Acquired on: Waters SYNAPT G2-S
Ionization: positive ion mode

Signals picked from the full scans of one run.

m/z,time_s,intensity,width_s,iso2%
383.310,1317,2.4e2,1,-
600.628,1317,3.6e2,7,-
678.575,1317,2.1e2,2,-
363.304,1318,2.9e2,2,-
544.450,1318,2.5e2,4,-
601.433,1318,2.5e2,6,-
600.619,1318,2.1e2,3,-
414.424,1318,3.8e2,3,-
575.101,1318,2.5e2,2,-
125.082,1318,2.1e2,2,-
414.428,1318,3.5e2,2,-
677.571,1318,2.8e2,3,-
463.344,1318,2.8e2,1,-
333.330,1318,2.7e2,7,-
121.101,1318,2.4e2,5,-
413.261,1319,5.3e2,2,-
548.915,1319,2.8e2,2,-
341.317,1319,2.3e2,1,-
390.120,1319,2.6e2,5,-
311.161,1319,2.3e2,2,-
327.244,1320,5.2e2,1,-
425.301,1320,3.1e2,9,-
395.289,1320,2.9e2,5,-
790.577,1320,2.8e2,1,-
539.907,1320,2.2e2,3,-
427.242,1320,2.1e2,3,-
241.066,1320,2.4e2,10,-
493.344,1320,2.2e2,4,-
722.538,1320,2.1e2,1,-
667.596,1320,3.3e2,3,-
397.300,1320,2.6e2,7,-
553.628,1320,3.6e2,2,-
459.397,1320,3.1e2,4,-
458.270,1320,2.4e2,2,-
95.085,1320,2.2e2,5,-
441.369,1321,2.9e2,2,-
133.100,1321,2.4e2,3,-
448.235,1321,2.7e2,4,-
579.417,1321,4.5e2,4,-
326.300,1321,3.3e2,3,-
277.260,1321,3.1e2,3,-
483.360,1322,3.3e2,4,-
283.259,1322,2.5e2,5,-
592.119,1322,3.0e2,4,-
229.191,1322,2.5e2,2,-
385.342,1322,2.4e2,4,-
579.919,1322,3.7e2,2,-
447.341,1322,3.1e2,5,-
442.297,1322,2.3e2,2,-
751.561,1322,2.2e2,3,-
341.316,1322,2.1e2,2,-
457.266,1322,2.6e2,2,-
722.539,1322,2.4e2,1,-
368.421,1322,4.7e2,5,-
611.342,1322,3.9e2,7,-
694.019,1322,3.1e2,3,-
327.073,1322,2.6e2,8,-
481.864,1323,3.9e2,5,-
483.363,1323,3.4e2,7,-
383.311,1323,2.8e2,4,-
600.629,1323,2.8e2,9,-
425.296,1323,2.5e2,4,-
439.418,1323,2.5e2,3,-
341.313,1323,2.7e2,1,-
311.161,1323,2.4e2,3,-
328.253,1323,2.4e2,5,-
149.131,1323,2.2e2,7,-
550.426,1323,3.0e2,3,-
275.161,1323,2.9e2,8,-
189.161,1323,2.1e2,2,-
483.338,1324,4.3e2,5,-
402.339,1324,3.4e2,5,-
548.416,1324,3.2e2,6,-
493.341,1324,2.9e2,2,-
746.555,1324,2.2e2,5,-
693.612,1324,2.1e2,5,-
424.362,1325,3.4e2,6,-
730.561,1325,2.2e2,6,-
313.268,1325,3.3e2,2,-
383.316,1325,2.1e2,3,-
553.631,1325,4.3e2,6,-
565.382,1325,2.5e2,4,-
118.064,1325,2.3e2,6,-
105.069,1325,2.2e2,10,-
499.312,1325,2.2e2,5,-
159.115,1325,2.1e2,5,-
479.323,1327,4.7e2,5,-
599.632,1327,3.9e2,3,-
311.250,1327,3.9e2,6,-
354.334,1327,2.8e2,3,-
425.323,1327,2.7e2,6,-
603.313,1327,2.5e2,12,-
702.526,1327,2.4e2,5,-
536.244,1327,2.1e2,4,-
179.067,1327,2.5e2,5,-
230.246,1327,2.2e2,6,-
419.310,1327,3.7e2,9,-
411.370,1327,3.6e2,6,-
727.557,1327,3.2e2,9,-
519.329,1327,2.6e2,7,-
557.905,1327,2.2e2,8,-
722.534,1327,2.2e2,3,-
485.295,1328,2.9e2,2,-
71.085,1328,2.5e2,12,-
595.310,1328,2.3e2,3,-
840.625,1328,3.9e2,2,-
667.601,1328,3.6e2,3,-
611.336,1328,3.4e2,5,-
163.146,1328,3.0e2,8,-
658.497,1328,2.9e2,3,-
549.411,1328,2.7e2,5,-
688.497,1328,4.6e2,5,-
658.504,1328,3.5e2,1,-
545.448,1328,3.5e2,1,-
693.438,1328,3.2e2,1,-
135.116,1328,2.4e2,12,-
163.073,1328,2.3e2,5,-
488.388,1328,5.3e2,12,-
162.063,1328,4.5e2,2,-
356.283,1328,2.1e2,6,-
693.445,1328,3.0e2,7,-
557.407,1329,3.8e2,3,-
251.044,1329,2.7e2,3,-
482.365,1329,2.6e2,2,-
689.492,1329,2.6e2,4,-
383.310,1329,2.8e2,9,-
419.305,1329,2.5e2,2,-
134.067,1329,2.2e2,6,-
788.541,1330,3.0e2,2,-
297.214,1330,2.4e2,1,-
424.357,1330,2.3e2,3,-
485.299,1330,2.2e2,2,-
722.538,1330,3.2e2,2,-
687.553,1330,2.6e2,9,-
427.301,1330,2.4e2,2,-
333.328,1330,2.3e2,2,-
606.463,1330,4.6e2,3,-
693.519,1330,4.4e2,2,-
667.630,1330,3.4e2,1,-
351.247,1330,2.3e2,5,-
517.424,1330,2.1e2,3,-
360.356,1331,3.0e2,2,-
313.272,1331,2.3e2,4,-
493.345,1331,2.3e2,5,-
625.363,1331,2.2e2,4,-
447.342,1331,4.4e2,6,-
351.146,1331,3.9e2,3,-
423.359,1331,3.2e2,3,-
368.425,1331,2.1e2,3,-
722.544,1331,4.1e2,2,-
670.616,1331,3.5e2,5,-
295.085,1331,2.7e2,2,-
455.307,1331,2.6e2,2,-
335.122,1331,2.6e2,10,-
442.296,1331,2.1e2,3,-
535.393,1332,3.6e2,4,-
241.067,1332,2.9e2,6,-
614.478,1332,3.5e2,5,-
486.496,1332,3.0e2,3,-
545.451,1332,3.0e2,3,-
667.601,1332,2.2e2,2,-
752.063,1332,2.1e2,6,-
283.260,1332,3.0e2,4,-
693.450,1332,2.6e2,2,-
664.506,1332,2.4e2,2,-
187.144,1332,2.2e2,2,-
255.229,1332,2.1e2,7,-
488.393,1332,4.6e2,3,-
600.439,1332,3.1e2,9,-
535.895,1332,3.1e2,6,-
402.341,1332,2.6e2,6,-
692.609,1333,3.9e2,9,-
744.578,1333,2.6e2,5,-
203.070,1333,2.6e2,3,-
1073.297,1333,2.3e2,2,-
179.067,1333,2.2e2,4,-
204.078,1333,3.4e2,4,-
625.355,1333,3.3e2,3,-
694.528,1333,2.2e2,4,-
490.375,1333,2.1e2,3,-
667.572,1333,4.1e2,3,-
325.212,1333,3.7e2,4,-
496.564,1333,2.5e2,3,-
606.963,1333,3.8e2,6,-
384.190,1333,3.0e2,2,-
654.589,1333,2.8e2,9,-
279.089,1334,4.5e2,3,-
171.147,1334,4.2e2,7,-
429.367,1334,2.3e2,3,-
233.077,1334,3.9e2,2,-
723.038,1334,2.8e2,2,-
179.061,1334,2.6e2,2,-
328.253,1334,2.4e2,2,-
841.635,1334,2.4e2,5,-
257.262,1334,3.2e2,3,-
251.087,1334,3.0e2,2,-
526.420,1334,2.3e2,1,-
236.165,1334,2.3e2,2,-
575.096,1334,4.7e2,2,-
261.145,1334,3.7e2,1,-
570.458,1334,3.1e2,3,-
423.356,1334,2.6e2,2,-
195.121,1334,2.2e2,2,-
481.866,1334,2.2e2,4,-
508.576,1335,3.5e2,6,-
693.528,1335,3.2e2,3,-
840.631,1335,3.9e2,10,-
399.247,1335,2.6e2,1,-
402.347,1335,2.5e2,2,-
674.452,1335,5.0e2,2,-
413.260,1335,5.0e2,4,-
570.449,1335,4.4e2,4,-
325.208,1335,3.6e2,6,-
521.375,1335,2.3e2,3,-
599.625,1336,5.0e2,3,-
597.945,1336,2.2e2,6,-
315.266,1336,3.4e2,4,-
441.316,1336,2.3e2,6,-
682.624,1336,2.1e2,3,-
149.022,1336,4.6e2,2,-
599.618,1336,3.5e2,1,-
351.246,1336,3.2e2,2,-
603.313,1336,2.5e2,9,-
513.378,1337,3.0e2,2,-
654.599,1337,2.1e2,3,-
840.621,1337,3.0e2,1,-
659.469,1337,2.1e2,2,-
611.338,1337,3.9e2,2,-
526.425,1337,4.2e2,6,-
625.356,1337,3.9e2,6,-
467.365,1337,3.5e2,4,-
638.560,1337,3.4e2,1,-
841.630,1337,3.1e2,1,-
667.633,1337,2.8e2,3,-
553.631,1337,2.2e2,6,-
598.615,1337,5.1e2,2,-
548.420,1337,3.4e2,4,-
513.879,1337,2.9e2,3,-
429.366,1337,2.6e2,3,-
607.471,1337,2.2e2,3,-
582.537,1338,3.5e2,2,-
283.259,1338,3.3e2,9,-
504.870,1338,2.6e2,4,-
275.161,1338,2.1e2,7,-
333.331,1338,3.0e2,6,-
1072.290,1338,2.5e2,11,-
327.074,1338,3.8e2,3,-
722.544,1338,2.5e2,4,-
241.064,1338,2.2e2,10,-
421.347,1339,4.0e2,5,-
638.567,1339,2.2e2,4,-
666.637,1339,5.2e2,3,-
438.372,1339,3.7e2,3,-
455.308,1339,2.4e2,4,-
666.588,1339,4.5e2,4,-
840.640,1339,2.1e2,3,-
507.247,1341,3.4e2,8,-
727.554,1341,3.2e2,6,-
395.202,1341,2.1e2,6,-
327.252,1341,4.4e2,3,-
430.383,1341,2.4e2,6,-
469.307,1341,2.4e2,3,-
522.586,1341,4.4e2,4,-
464.351,1341,3.8e2,3,-
637.300,1341,3.7e2,4,-
311.251,1341,3.6e2,6,-
333.296,1341,2.5e2,5,-
607.462,1342,4.3e2,5,-
486.299,1342,2.5e2,4,-
669.618,1342,3.2e2,1,-
171.137,1342,2.2e2,3,-
637.295,1342,4.0e2,4,-
151.095,1342,3.8e2,1,-
722.537,1342,3.9e2,2,-
654.595,1342,3.0e2,7,-
597.943,1342,2.7e2,5,-
1074.290,1342,2.6e2,8,-
385.343,1342,2.6e2,8,-
693.607,1342,2.4e2,7,-
397.287,1342,2.3e2,2,-
535.247,1342,2.1e2,1,-
427.303,1342,2.9e2,1,-
625.349,1342,2.9e2,3,-
470.321,1343,2.2e2,2,-
438.501,1343,3.1e2,1,-
442.293,1343,2.8e2,5,-
483.354,1343,2.6e2,2,-
723.541,1343,2.3e2,5,-
728.581,1343,2.6e2,3,-
598.438,1343,2.1e2,2,-
516.416,1343,3.7e2,2,-
455.306,1344,3.3e2,3,-
491.366,1344,3.0e2,6,-
438.496,1344,2.9e2,3,-
752.061,1344,2.6e2,3,-
744.583,1344,2.5e2,10,-
749.538,1344,2.1e2,9,-
694.022,1344,5.2e2,6,-
383.318,1344,2.5e2,1,-
338.339,1344,2.2e2,3,-
322.305,1344,2.1e2,1,-
1073.299,1344,3.1e2,5,-
163.038,1344,2.1e2,2,-
433.324,1344,2.1e2,4,-
470.327,1345,2.6e2,8,-
307.186,1345,2.4e2,10,-
427.296,1345,2.2e2,4,-
447.401,1345,2.2e2,2,-
840.630,1345,2.1e2,6,-
666.592,1345,2.1e2,8,-
694.621,1345,5.2e2,2,-
751.563,1345,3.3e2,1,-
187.143,1345,3.1e2,1,-
545.444,1345,2.5e2,1,-
625.355,1345,4.3e2,8,-
275.160,1345,3.0e2,1,-
744.574,1345,2.5e2,18,-
552.632,1345,5.2e2,2,-
668.614,1345,5.1e2,3,-
669.614,1345,3.5e2,2,-
491.362,1345,3.1e2,2,-
666.633,1345,3.1e2,7,-
693.169,1346,4.8e2,2,-
723.040,1346,3.2e2,3,-
363.306,1346,3.1e2,1,-
728.568,1346,2.9e2,2,-
593.334,1346,2.3e2,5,-
85.101,1346,3.1e2,3,-
711.196,1346,2.9e2,2,-
270.101,1346,4.7e2,2,-
694.628,1346,4.1e2,2,-
592.119,1346,3.8e2,1,-
1072.296,1346,2.5e2,7,-
751.557,1346,4.2e2,6,-
548.606,1346,2.9e2,6,-
217.104,1346,2.6e2,1,-
493.346,1346,2.2e2,6,-
289.176,1346,2.2e2,4,-
638.564,1346,4.3e2,5,-
549.399,1346,2.9e2,3,-
693.609,1346,2.6e2,4,-
713.570,1346,2.4e2,8,-
722.545,1346,2.3e2,4,-
598.449,1348,2.8e2,4,-
457.269,1348,2.8e2,4,-
363.305,1348,2.3e2,10,-
187.145,1348,2.1e2,4,-
694.619,1348,4.3e2,5,-
694.518,1348,2.9e2,4,-
139.110,1348,2.4e2,5,-
170.095,1348,2.2e2,7,-
831.558,1348,2.2e2,9,-
665.576,1349,2.2e2,4,-
469.349,1350,3.1e2,4,-
311.292,1350,3.0e2,6,-
668.614,1350,2.4e2,4,-
93.033,1350,2.4e2,3,-
395.302,1350,2.1e2,2,-
185.115,1350,4.5e2,5,-
664.500,1350,3.9e2,9,-
121.100,1350,3.7e2,3,-
447.339,1350,3.6e2,2,-
695.627,1350,3.4e2,3,-
251.044,1350,2.6e2,1,-
280.158,1350,2.5e2,6,-
112.895,1350,2.1e2,12,-
163.037,1351,4.0e2,4,-
693.596,1351,2.8e2,2,-
377.319,1351,3.4e2,8,-
805.538,1351,2.2e2,5,-
333.330,1351,3.7e2,9,-
470.325,1351,3.0e2,10,-
592.120,1351,2.7e2,5,-
118.064,1351,2.6e2,1,-
597.943,1351,2.5e2,9,-
431.226,1351,2.2e2,2,-
625.354,1352,3.1e2,3,-
727.553,1352,3.0e2,3,-
458.270,1352,2.9e2,2,-
694.027,1352,5.2e2,2,-
572.595,1352,4.1e2,2,-
516.413,1352,3.8e2,2,-
692.611,1352,2.7e2,3,-
522.588,1352,2.4e2,5,-
751.558,1352,4.0e2,3,-
397.295,1352,3.2e2,1,-
859.598,1352,2.5e2,2,-
121.100,1352,2.3e2,1,-
279.090,1352,3.9e2,9,-
694.628,1352,3.9e2,4,-
171.137,1352,3.3e2,3,-
723.550,1352,2.9e2,2,-
603.313,1352,2.7e2,6,-
787.558,1352,2.6e2,5,-
431.264,1352,2.2e2,2,-
425.284,1353,2.8e2,2,-
788.599,1353,3.1e2,5,-
179.063,1353,2.2e2,4,-
261.146,1353,3.6e2,5,-
572.605,1353,2.6e2,4,-
